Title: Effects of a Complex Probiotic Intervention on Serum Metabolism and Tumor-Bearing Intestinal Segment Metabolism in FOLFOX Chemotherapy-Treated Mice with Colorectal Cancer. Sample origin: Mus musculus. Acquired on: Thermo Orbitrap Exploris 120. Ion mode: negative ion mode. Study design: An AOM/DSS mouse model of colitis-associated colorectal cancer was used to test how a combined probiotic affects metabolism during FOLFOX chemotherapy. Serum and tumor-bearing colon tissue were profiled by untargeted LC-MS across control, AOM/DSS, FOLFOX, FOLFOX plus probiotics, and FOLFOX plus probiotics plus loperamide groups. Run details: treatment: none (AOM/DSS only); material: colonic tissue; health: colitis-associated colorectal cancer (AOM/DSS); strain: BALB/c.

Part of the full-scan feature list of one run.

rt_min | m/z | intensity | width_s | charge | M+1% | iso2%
4.32 | 252.942 | 1.4e5 | 4 | - | - | -
4.32 | 258.959 | 1.2e5 | 5 | - | - | -
4.32 | 170.978 | 1.1e5 | 26 | - | - | -
4.32 | 274.923 | 9.3e4 | 4 | - | - | -
4.32 | 266.951 | 8.9e4 | 4 | - | - | -
4.32 | 444.903 | 8.1e4 | 19 | - | - | -
4.32 | 239.952 | 8.0e4 | 4 | - | - | -
4.33 | 200.965 | 4.4e5 | 23 | - | - | -
4.34 | 189.003 | 8.2e5 | 4 | - | - | -
4.34 | 289.032 | 3.5e5 | 7 | - | - | -
4.34 | 202.119 | 2.1e5 | 6 | - | - | -
4.35 | 400.005 | 8.7e4 | 6 | - | - | -
4.37 | 88.990 | 2.2e5 | 5 | - | - | -
4.37 | 384.031 | 2.0e5 | 7 | - | - | -
4.37 | 299.005 | 1.5e5 | 25 | - | - | -
4.38 | 289.114 | 1.6e5 | 4 | - | - | -
4.39 | 640.138 | 1.6e5 | 4 | - | - | -
4.39 | 441.032 | 1.0e5 | 4 | - | - | -
4.40 | 154.947 | 2.0e5 | 24 | - | - | -
4.40 | 87.008 | 1.9e5 | 73 | - | - | -
4.40 | 255.107 | 7.6e4 | 25 | - | - | -
4.41 | 172.957 | 2.8e5 | 25 | - | - | -
4.41 | 579.025 | 1.7e5 | 3 | - | - | -
4.41 | 447.061 | 1.7e5 | 7 | - | - | -
4.43 | 217.002 | 8.2e5 | 68 | - | - | -
4.43 | 370.999 | 8.3e4 | 4 | - | - | -
4.43 | 463.035 | 8.0e4 | 6 | - | - | -
4.44 | 425.079 | 9.2e5 | 13 | 1 | 15 | 8
4.44 | 260.025 | 1.5e5 | 10 | 1 | 27 | -
4.44 | 341.025 | 1.5e5 | 6 | - | - | -
4.44 | 314.976 | 9.1e4 | 3 | - | - | -
4.44 | 343.999 | 7.6e4 | 10 | - | - | -
4.45 | 372.969 | 1.1e6 | 11 | 1 | 16 | 6
4.45 | 293.996 | 5.8e5 | 11 | - | - | -
4.45 | 175.991 | 2.1e5 | 18 | - | - | -
4.45 | 337.039 | 2.0e5 | 13 | - | - | -
4.45 | 282.957 | 1.6e5 | 17 | - | - | -
4.45 | 378.981 | 1.6e5 | 5 | - | - | -
4.45 | 349.017 | 9.8e4 | 6 | - | - | -
4.46 | 371.973 | 2.6e5 | 11 | - | - | -
4.46 | 273.001 | 2.5e5 | 4 | - | - | -
4.46 | 328.905 | 9.5e4 | 39 | - | - | -
4.46 | 88.984 | 9.2e4 | 7 | - | - | -
4.46 | 258.037 | 8.9e4 | 12 | - | - | -
4.47 | 415.017 | 1.2e5 | 11 | - | - | -
4.47 | 380.934 | 9.2e4 | 17 | - | - | -
4.48 | 208.946 | 1.7e5 | 40 | - | - | -
4.48 | 191.004 | 1.4e5 | 6 | - | - | -
4.50 | 212.980 | 2.4e5 | 3 | - | - | -
4.50 | 88.990 | 2.3e5 | 6 | - | - | -
4.50 | 341.972 | 2.2e5 | 7 | - | - | -
4.50 | 304.017 | 1.2e5 | 6 | - | - | -
4.51 | 222.014 | 4.3e5 | 7 | - | - | -
4.51 | 191.028 | 3.6e5 | 36 | - | - | -
4.51 | 256.970 | 2.9e5 | 3 | - | - | -
4.51 | 224.989 | 1.8e5 | 8 | - | - | -
4.51 | 387.116 | 1.7e5 | 6 | - | - | -
4.51 | 219.977 | 1.6e5 | 28 | - | - | -
4.51 | 422.971 | 9.6e4 | 6 | - | - | -
4.51 | 319.979 | 9.4e4 | 8 | - | - | -
4.52 | 259.970 | 8.9e5 | 8 | - | - | -
4.52 | 275.943 | 3.6e5 | 8 | - | - | -
4.52 | 308.977 | 3.1e5 | 3 | - | - | -
4.52 | 356.999 | 2.6e5 | 12 | - | - | -
4.52 | 400.989 | 2.5e5 | 6 | - | - | -
4.52 | 379.929 | 2.5e5 | 8 | - | - | -
4.52 | 303.012 | 2.3e5 | 6 | - | - | -
4.52 | 523.056 | 1.9e5 | 14 | - | - | -
4.52 | 395.903 | 1.7e5 | 8 | - | - | -
4.52 | 498.967 | 1.5e5 | 6 | - | - | -
4.52 | 493.880 | 1.4e5 | 8 | - | - | -
4.52 | 217.989 | 1.2e5 | 7 | - | - | -
4.52 | 416.963 | 1.2e5 | 5 | - | - | -
4.52 | 694.918 | 1.1e5 | 6 | - | - | -
4.52 | 251.988 | 1.0e5 | 8 | - | - | -
4.52 | 282.023 | 8.8e4 | 7 | - | - | -
4.52 | 536.922 | 7.8e4 | 5 | - | - | -
4.53 | 357.946 | 6.6e5 | 8 | - | - | -
4.53 | 455.924 | 2.5e5 | 10 | - | - | -
4.53 | 373.921 | 2.1e5 | 8 | - | - | -
4.53 | 281.030 | 2.0e5 | 5 | - | - | -
4.53 | 477.907 | 1.7e5 | 9 | - | - | -
4.53 | 297.954 | 1.5e5 | 8 | - | - | -
4.53 | 596.942 | 1.2e5 | 6 | - | - | -
4.53 | 335.965 | 1.2e5 | 8 | - | - | -
4.53 | 306.961 | 1.0e5 | 3 | - | - | -
4.53 | 591.855 | 1.0e5 | 8 | - | - | -
4.53 | 520.948 | 9.6e4 | 6 | - | - | -
4.53 | 377.012 | 9.4e4 | 4 | - | - | -
4.53 | 438.944 | 7.5e4 | 6 | - | - | -
4.54 | 471.898 | 1.5e5 | 8 | - | - | -
4.54 | 347.001 | 1.3e5 | 19 | - | - | -
4.54 | 553.901 | 1.0e5 | 12 | - | - | -
4.54 | 377.920 | 9.9e4 | 8 | - | - | -
4.54 | 252.951 | 8.6e4 | 16 | - | - | -
4.54 | 673.858 | 8.1e4 | 10 | - | - | -
4.54 | 433.941 | 7.9e4 | 10 | - | - | -
4.55 | 400.027 | 4.8e5 | 2 | - | - | -
4.55 | 88.985 | 9.1e4 | 6 | - | - | -
4.57 | 462.065 | 6.1e5 | 3 | 1 | 17 | -
4.57 | 633.125 | 3.9e5 | 4 | 1 | 27 | 10
4.57 | 230.529 | 2.4e5 | 3 | - | - | -
4.57 | 554.121 | 2.4e5 | 5 | 1 | 26 | -
4.57 | 667.062 | 2.0e5 | 4 | - | - | -
4.57 | 560.042 | 1.5e5 | 3 | - | - | -
4.57 | 575.883 | 1.2e5 | 10 | - | - | -
4.57 | 829.077 | 1.1e5 | 4 | - | - | -
4.57 | 747.074 | 1.1e5 | 4 | - | - | -
4.57 | 669.058 | 1.0e5 | 3 | - | - | -
4.57 | 484.047 | 8.4e4 | 3 | - | - | -
4.57 | 497.879 | 7.9e4 | 9 | - | - | -
4.57 | 651.876 | 7.6e4 | 13 | - | - | -
4.58 | 305.068 | 7.0e5 | 5 | 2 | 28 | -
4.58 | 709.119 | 6.7e5 | 5 | 1 | 29 | 13
4.58 | 731.101 | 2.3e5 | 5 | 1 | 30 | -
4.58 | 649.098 | 1.4e5 | 3 | - | - | -
4.58 | 807.095 | 9.5e4 | 4 | - | - | -
4.59 | 90.992 | 1.4e5 | 68 | - | - | -
4.60 | 209.029 | 3.0e5 | 52 | - | - | -
4.61 | 323.076 | 1.1e5 | 7 | - | - | -
4.62 | 392.071 | 2.0e5 | 4 | - | - | -
4.62 | 519.030 | 1.9e5 | 7 | - | - | -
4.62 | 541.013 | 1.0e5 | 7 | - | - | -
4.62 | 638.988 | 9.9e4 | 6 | - | - | -
4.63 | 280.035 | 1.1e6 | 7 | 1 | 6 | -
4.63 | 184.985 | 3.3e5 | 21 | - | - | -
4.63 | 362.037 | 1.7e5 | 8 | - | - | -
4.63 | 561.077 | 1.5e5 | 5 | - | - | -
4.63 | 421.053 | 1.4e5 | 7 | - | - | -
4.63 | 513.944 | 1.3e5 | 9 | - | - | -
4.63 | 519.953 | 1.3e5 | 9 | - | - | -
4.63 | 659.053 | 1.1e5 | 6 | - | - | -
4.64 | 168.042 | 8.2e5 | 7 | - | - | -
4.64 | 475.988 | 6.9e5 | 7 | - | - | -
4.64 | 497.971 | 3.9e5 | 9 | - | - | -
4.64 | 399.993 | 3.2e5 | 9 | - | - | -
4.64 | 595.947 | 3.1e5 | 8 | - | - | -
4.64 | 611.920 | 1.2e5 | 9 | - | - | -
4.64 | 463.100 | 1.2e5 | 6 | - | - | -
4.64 | 481.997 | 1.1e5 | 8 | - | - | -
4.64 | 415.967 | 1.1e5 | 8 | - | - | -
4.64 | 583.059 | 8.5e4 | 6 | - | - | -
4.64 | 709.895 | 8.1e4 | 7 | - | - | -
4.64 | 245.053 | 8.0e4 | 7 | - | - | -
4.64 | 681.035 | 7.6e4 | 5 | - | - | -
4.66 | 378.012 | 5.2e5 | 8 | - | - | -
4.66 | 573.964 | 3.3e5 | 7 | - | - | -
4.66 | 693.923 | 1.7e5 | 8 | - | - | -
4.66 | 617.929 | 1.0e5 | 9 | - | - | -
4.66 | 715.904 | 9.6e4 | 9 | - | - | -
4.66 | 535.926 | 9.4e4 | 8 | - | - | -
4.66 | 191.001 | 7.6e4 | 32 | - | - | -
4.67 | 165.040 | 2.1e5 | 48 | - | - | -
4.67 | 217.015 | 1.3e5 | 21 | - | - | -
4.67 | 252.941 | 1.1e5 | 11 | - | - | -
4.67 | 310.977 | 8.1e4 | 33 | - | - | -
4.67 | 813.880 | 7.6e4 | 7 | - | - | -
4.68 | 292.922 | 9.7e5 | 14 | - | - | -
4.68 | 288.986 | 1.2e5 | 10 | - | - | -
4.68 | 112.012 | 1.1e5 | 39 | - | - | -
4.68 | 517.944 | 9.5e4 | 9 | - | - | -
4.69 | 458.947 | 9.7e4 | 18 | - | - | -
4.69 | 526.831 | 9.4e4 | 11 | - | - | -
4.69 | 360.969 | 9.3e4 | 31 | - | - | -
4.69 | 254.902 | 8.1e4 | 3 | - | - | -
4.70 | 158.925 | 2.5e5 | 17 | - | - | -
4.70 | 296.981 | 1.4e5 | 11 | - | - | -
4.70 | 510.859 | 1.2e5 | 13 | - | - | -
4.71 | 194.937 | 7.3e5 | 18 | - | - | -
4.71 | 232.902 | 3.8e5 | 40 | - | - | -
4.71 | 428.856 | 2.9e5 | 16 | - | - | -
4.71 | 197.894 | 2.3e5 | 28 | - | - | -
4.71 | 548.815 | 2.2e5 | 14 | - | - | -
4.71 | 312.941 | 2.1e5 | 13 | - | - | -
4.71 | 314.893 | 1.8e5 | 34 | - | - | -
4.71 | 330.951 | 1.5e5 | 13 | - | - | -
4.71 | 368.998 | 1.4e5 | 10 | - | - | -
4.71 | 412.868 | 1.3e5 | 17 | - | - | -
4.71 | 98.955 | 1.1e5 | 17 | - | - | -
4.71 | 646.789 | 1.0e5 | 12 | - | - | -
4.71 | 98.973 | 8.5e4 | 30 | - | - | -
4.71 | 458.851 | 8.1e4 | 20 | - | - | -
4.72 | 412.882 | 6.7e5 | 17 | - | - | -
4.72 | 334.878 | 5.9e5 | 14 | - | - | -
4.72 | 198.917 | 4.8e5 | 42 | - | - | -
4.72 | 330.879 | 3.8e5 | 28 | - | - | -
4.72 | 434.865 | 3.5e5 | 26 | - | - | -
4.72 | 532.841 | 2.6e5 | 13 | - | - | -
4.72 | 454.837 | 2.2e5 | 28 | - | - | -
4.72 | 534.803 | 1.6e5 | 14 | - | - | -
4.72 | 512.821 | 1.4e5 | 13 | - | - | -
4.72 | 276.937 | 1.3e5 | 44 | - | - | -
4.72 | 668.772 | 9.2e4 | 12 | - | - | -
4.72 | 296.869 | 8.3e4 | 29 | - | - | -
4.73 | 630.816 | 1.1e5 | 12 | - | - | -
4.73 | 414.845 | 1.1e5 | 10 | - | - | -
4.73 | 254.903 | 8.5e4 | 8 | - | - | -
4.74 | 352.860 | 3.6e5 | 37 | - | - | -
4.74 | 450.838 | 2.8e5 | 21 | - | - | -
4.74 | 291.082 | 1.6e5 | 25 | - | - | -
4.74 | 178.959 | 1.2e5 | 48 | - | - | -
4.74 | 394.845 | 1.1e5 | 14 | - | - | -
4.74 | 96.965 | 7.5e4 | 18 | - | - | -
4.76 | 236.902 | 9.1e5 | 24 | - | - | -
4.76 | 178.972 | 7.4e5 | 58 | - | - | -
4.76 | 174.937 | 2.4e5 | 33 | - | - | -
4.76 | 171.910 | 2.2e5 | 14 | - | - | -
4.76 | 238.981 | 1.1e5 | 47 | - | - | -
4.76 | 554.821 | 9.6e4 | 18 | - | - | -
4.76 | 470.811 | 8.8e4 | 21 | - | - | -
4.76 | 652.798 | 7.9e4 | 14 | - | - | -
4.77 | 178.884 | 1.3e5 | 16 | - | - | -
4.77 | 570.796 | 1.2e5 | 23 | - | - | -
4.78 | 238.910 | 1.3e5 | 47 | - | - | -
4.78 | 296.894 | 8.7e4 | 37 | - | - | -
4.78 | 336.875 | 8.7e4 | 36 | - | - | -
4.79 | 345.925 | 1.4e5 | 13 | - | - | -
4.79 | 374.844 | 1.3e5 | 32 | - | - | -
4.79 | 368.834 | 8.0e4 | 34 | - | - | -
4.79 | 574.796 | 7.5e4 | 30 | - | - | -
4.80 | 336.886 | 5.7e5 | 35 | - | - | -
4.80 | 314.879 | 4.5e5 | 31 | - | - | -
4.80 | 292.913 | 9.6e4 | 44 | - | - | -
4.80 | 275.871 | 8.3e4 | 29 | - | - | -
4.81 | 274.871 | 4.8e5 | 30 | - | - | -
4.81 | 156.936 | 2.4e5 | 35 | - | - | -
4.81 | 467.033 | 1.5e5 | 10 | - | - | -
4.81 | 489.017 | 1.1e5 | 14 | - | - | -
4.81 | 194.900 | 1.1e5 | 15 | - | - | -
4.81 | 341.998 | 9.3e4 | 10 | - | - | -
4.81 | 184.954 | 8.5e4 | 29 | - | - | -
4.81 | 366.995 | 8.1e4 | 31 | - | - | -
4.81 | 586.993 | 7.9e4 | 8 | - | - | -
4.83 | 173.104 | 6.7e5 | 18 | - | - | -
4.83 | 348.915 | 3.7e5 | 32 | 1 | 18 | -
4.83 | 356.860 | 2.5e5 | 34 | - | - | -
4.83 | 391.039 | 1.5e5 | 17 | - | - | -
4.83 | 347.919 | 9.1e4 | 34 | - | - | -
4.83 | 432.936 | 7.8e4 | 25 | - | - | -
4.83 | 309.036 | 7.5e4 | 16 | - | - | -
4.84 | 293.062 | 1.7e5 | 17 | - | - | -
4.84 | 472.820 | 1.6e5 | 30 | - | - | -
4.84 | 456.846 | 1.4e5 | 33 | - | - | -
4.85 | 252.914 | 1.3e5 | 30 | - | - | -
4.85 | 372.834 | 1.1e5 | 33 | - | - | -
4.85 | 492.793 | 1.1e5 | 31 | - | - | -
4.86 | 360.951 | 8.5e4 | 34 | - | - | -
4.87 | 255.107 | 1.5e5 | 39 | - | - | -
4.87 | 288.887 | 9.5e4 | 27 | - | - | -
4.88 | 147.029 | 2.2e5 | 83 | - | - | -
4.88 | 88.984 | 9.0e4 | 18 | - | - | -
4.89 | 145.098 | 3.0e5 | 16 | - | - | -
4.89 | 280.908 | 1.4e5 | 40 | - | - | -
4.89 | 265.056 | 7.8e4 | 14 | - | - | -
4.92 | 181.014 | 8.7e4 | 72 | - | - | -
4.93 | 149.009 | 9.9e4 | 28 | - | - | -
4.94 | 118.998 | 4.3e5 | 33 | - | - | -
4.94 | 116.982 | 2.7e5 | 36 | - | - | -
4.94 | 191.004 | 1.2e5 | 11 | - | - | -
4.95 | 385.005 | 2.7e5 | 32 | - | - | -
4.95 | 449.950 | 1.0e5 | 27 | - | - | -
4.96 | 352.848 | 1.9e5 | 28 | - | - | -
4.98 | 412.828 | 1.2e5 | 30 | - | - | -
4.98 | 264.950 | 8.1e4 | 31 | - | - | -
4.99 | 415.016 | 1.7e5 | 28 | - | - | -
4.99 | 396.854 | 1.6e5 | 29 | - | - | -
4.99 | 318.876 | 9.4e4 | 42 | - | - | -
5.00 | 242.872 | 8.4e4 | 30 | - | - | -
5.02 | 274.989 | 1.8e5 | 26 | - | - | -
5.02 | 451.947 | 9.8e4 | 28 | - | - | -
5.02 | 175.946 | 9.4e4 | 31 | - | - | -
5.03 | 312.854 | 5.9e5 | 30 | - | - | -
5.03 | 384.009 | 7.5e4 | 32 | - | - | -
5.05 | 276.894 | 2.4e5 | 33 | - | - | -
5.05 | 314.857 | 2.0e5 | 28 | - | - | -
5.05 | 358.868 | 9.7e4 | 34 | - | - | -
5.05 | 476.820 | 9.6e4 | 31 | - | - | -
5.07 | 103.040 | 1.1e5 | 56 | - | - | -
5.08 | 234.871 | 1.2e5 | 30 | - | - | -
5.08 | 378.962 | 8.3e4 | 30 | - | - | -
5.09 | 246.949 | 3.3e5 | 35 | - | - | -
5.11 | 298.931 | 3.5e5 | 39 | - | - | -
5.11 | 88.991 | 9.2e4 | 10 | - | - | -
5.12 | 237.870 | 1.3e5 | 31 | - | - | -
5.13 | 72.993 | 9.1e4 | 43 | - | - | -
5.13 | 316.888 | 7.5e4 | 21 | - | - | -
5.14 | 371.973 | 6.5e5 | 27 | - | - | -
5.14 | 310.854 | 3.8e5 | 30 | - | - | -
5.14 | 309.855 | 3.6e5 | 28 | - | - | -
5.14 | 306.856 | 3.2e5 | 30 | - | - | -
5.14 | 311.855 | 2.3e5 | 28 | - | - | -
5.14 | 260.962 | 1.4e5 | 36 | - | - | -
5.14 | 348.900 | 1.2e5 | 27 | - | - | -
5.14 | 292.868 | 9.7e4 | 32 | - | - | -
5.14 | 342.926 | 7.5e4 | 20 | - | - | -
5.15 | 234.913 | 1.2e6 | 24 | - | - | -
5.15 | 252.923 | 9.3e5 | 22 | - | - | -
5.15 | 350.859 | 5.7e5 | 21 | 1 | 30 | -
5.15 | 450.947 | 4.3e5 | 27 | - | - | -
5.15 | 192.911 | 4.0e5 | 27 | - | - | -
5.15 | 260.975 | 1.9e5 | 39 | - | - | -
5.15 | 240.870 | 1.9e5 | 30 | - | - | -
5.15 | 284.919 | 1.8e5 | 21 | - | - | -
5.15 | 238.869 | 1.4e5 | 29 | - | - | -
5.15 | 301.905 | 1.3e5 | 41 | - | - | -
5.15 | 294.905 | 1.3e5 | 36 | - | - | -
5.15 | 197.920 | 9.9e4 | 43 | - | - | -
5.15 | 236.910 | 9.3e4 | 19 | - | - | -
5.15 | 334.895 | 8.8e4 | 39 | - | - | -
5.15 | 426.892 | 8.7e4 | 20 | - | - | -
5.16 | 289.948 | 5.8e5 | 35 | 1 | 14 | -
5.16 | 290.945 | 3.6e5 | 36 | - | - | -
5.16 | 196.903 | 3.5e5 | 25 | - | - | -
5.16 | 365.929 | 3.5e5 | 30 | - | - | -
5.16 | 308.854 | 2.1e5 | 28 | - | - | -
5.16 | 388.831 | 2.1e5 | 18 | - | - | -
5.16 | 176.895 | 1.6e5 | 24 | - | - | -
5.16 | 270.888 | 1.5e5 | 22 | - | - | -
5.16 | 389.832 | 1.3e5 | 16 | - | - | -
5.16 | 270.925 | 1.2e5 | 19 | - | - | -
5.16 | 235.912 | 1.1e5 | 19 | - | - | -
5.16 | 428.835 | 9.2e4 | 10 | - | - | -
5.16 | 239.871 | 8.0e4 | 27 | - | - | -
5.16 | 294.879 | 8.0e4 | 27 | - | - | -
5.18 | 262.952 | 1.1e6 | 25 | - | - | -
5.18 | 340.930 | 7.9e5 | 19 | 1 | 16 | -
5.18 | 273.882 | 6.6e5 | 24 | - | - | -
5.18 | 312.890 | 4.5e5 | 20 | 1 | 18 | -
5.18 | 444.903 | 3.4e5 | 10 | 1 | 22 | -
5.18 | 330.901 | 3.1e5 | 19 | 1 | 19 | -
5.18 | 274.880 | 2.6e5 | 24 | - | - | -
5.18 | 254.883 | 1.8e5 | 11 | - | - | -
5.18 | 384.833 | 1.8e5 | 12 | - | - | -
5.18 | 256.918 | 1.3e5 | 39 | - | - | -
5.18 | 263.951 | 1.2e5 | 22 | - | - | -
5.18 | 408.877 | 9.7e4 | 9 | - | - | -
5.18 | 390.867 | 9.7e4 | 18 | - | - | -
5.18 | 408.972 | 9.4e4 | 26 | - | - | -
5.18 | 253.923 | 9.2e4 | 21 | - | - | -
5.19 | 390.831 | 2.7e5 | 16 | 1 | 15 | 40
5.19 | 282.957 | 2.1e5 | 31 | - | - | -
5.19 | 154.062 | 1.8e5 | 42 | - | - | -
5.19 | 259.923 | 9.7e4 | 20 | - | - | -
5.19 | 256.949 | 8.8e4 | 19 | - | - | -
5.19 | 236.870 | 7.8e4 | 26 | - | - | -
5.19 | 276.949 | 7.7e4 | 46 | - | - | -
5.19 | 198.983 | 7.7e4 | 24 | - | - | -
5.20 | 227.004 | 2.5e5 | 36 | - | - | -
5.20 | 390.980 | 2.3e5 | 33 | - | - | -
5.20 | 311.168 | 2.3e5 | 26 | 1 | 19 | -
5.20 | 200.943 | 2.0e5 | 32 | - | - | -
5.20 | 272.892 | 1.5e5 | 13 | - | - | -
5.20 | 386.831 | 1.0e5 | 12 | - | - | -
5.20 | 443.906 | 8.4e4 | 12 | - | - | -
5.20 | 332.860 | 8.0e4 | 20 | - | - | -
5.21 | 82.954 | 6.0e5 | 42 | - | - | -
5.21 | 173.965 | 2.0e5 | 31 | - | - | -
5.21 | 387.832 | 1.7e5 | 20 | - | - | -
5.21 | 499.148 | 1.4e5 | 22 | - | - | -
5.21 | 260.909 | 1.2e5 | 25 | - | - | -
5.21 | 485.133 | 8.4e4 | 21 | - | - | -
5.21 | 236.987 | 7.8e4 | 15 | - | - | -
5.21 | 339.199 | 7.7e4 | 23 | - | - | -
5.23 | 181.947 | 3.5e5 | 46 | - | - | -
5.23 | 84.951 | 2.1e5 | 39 | - | - | -
5.23 | 380.934 | 1.2e5 | 25 | - | - | -
5.23 | 396.908 | 9.9e4 | 24 | - | - | -
5.23 | 354.871 | 8.0e4 | 19 | - | - | -
5.23 | 317.879 | 7.5e4 | 30 | - | - | -
5.24 | 166.983 | 5.5e5 | 38 | - | - | -
5.24 | 114.936 | 1.0e5 | 3 | - | - | -
5.24 | 297.152 | 1.0e5 | 19 | - | - | -
5.24 | 338.897 | 8.7e4 | 16 | - | - | -
5.25 | 247.989 | 3.3e5 | 24 | - | - | -
5.25 | 236.952 | 3.1e5 | 31 | - | - | -
5.25 | 232.978 | 2.1e5 | 22 | - | - | -
5.25 | 174.954 | 9.9e4 | 22 | - | - | -
5.26 | 173.957 | 1.3e5 | 22 | - | - | -
5.26 | 155.946 | 8.8e4 | 23 | - | - | -
5.26 | 364.960 | 7.9e4 | 24 | - | - | -
5.28 | 154.947 | 8.1e5 | 23 | - | - | -
5.29 | 208.934 | 1.3e5 | 18 | - | - | -
5.29 | 244.960 | 8.3e4 | 24 | - | - | -
5.30 | 283.028 | 1.4e5 | 41 | - | - | -
5.30 | 360.932 | 9.6e4 | 31 | - | - | -
5.32 | 336.898 | 3.6e5 | 27 | 1 | 24 | -
5.32 | 232.924 | 3.4e5 | 23 | - | - | -
5.32 | 314.928 | 2.0e5 | 27 | - | - | -
5.32 | 196.994 | 2.0e5 | 24 | - | - | -
5.32 | 254.959 | 1.3e5 | 71 | - | - | -
5.32 | 300.967 | 1.1e5 | 31 | - | - | -
5.33 | 278.000 | 1.5e5 | 25 | - | - | -
5.33 | 305.022 | 1.1e5 | 24 | - | - | -
5.33 | 335.901 | 9.6e4 | 25 | - | - | -
5.34 | 313.930 | 6.6e5 | 18 | - | - | -
5.34 | 237.950 | 1.6e5 | 23 | - | - | -
5.35 | 223.019 | 1.7e5 | 27 | - | - | -
5.35 | 315.926 | 8.7e4 | 18 | - | - | -
5.40 | 258.921 | 1.8e5 | 33 | - | - | -
5.40 | 418.902 | 1.7e5 | 32 | 1 | 26 | -
5.40 | 356.897 | 1.1e5 | 37 | - | - | -
5.40 | 299.005 | 9.6e4 | 38 | - | - | -
5.40 | 434.874 | 7.8e4 | 27 | - | - | -
5.45 | 344.957 | 9.7e4 | 29 | - | - | -
5.49 | 276.931 | 5.7e5 | 35 | - | - | -
5.49 | 277.930 | 1.0e5 | 37 | - | - | -
5.50 | 275.934 | 1.4e5 | 36 | - | - | -
5.57 | 114.936 | 1.1e5 | 23 | - | - | -
5.65 | 114.936 | 7.8e4 | 4 | - | - | -
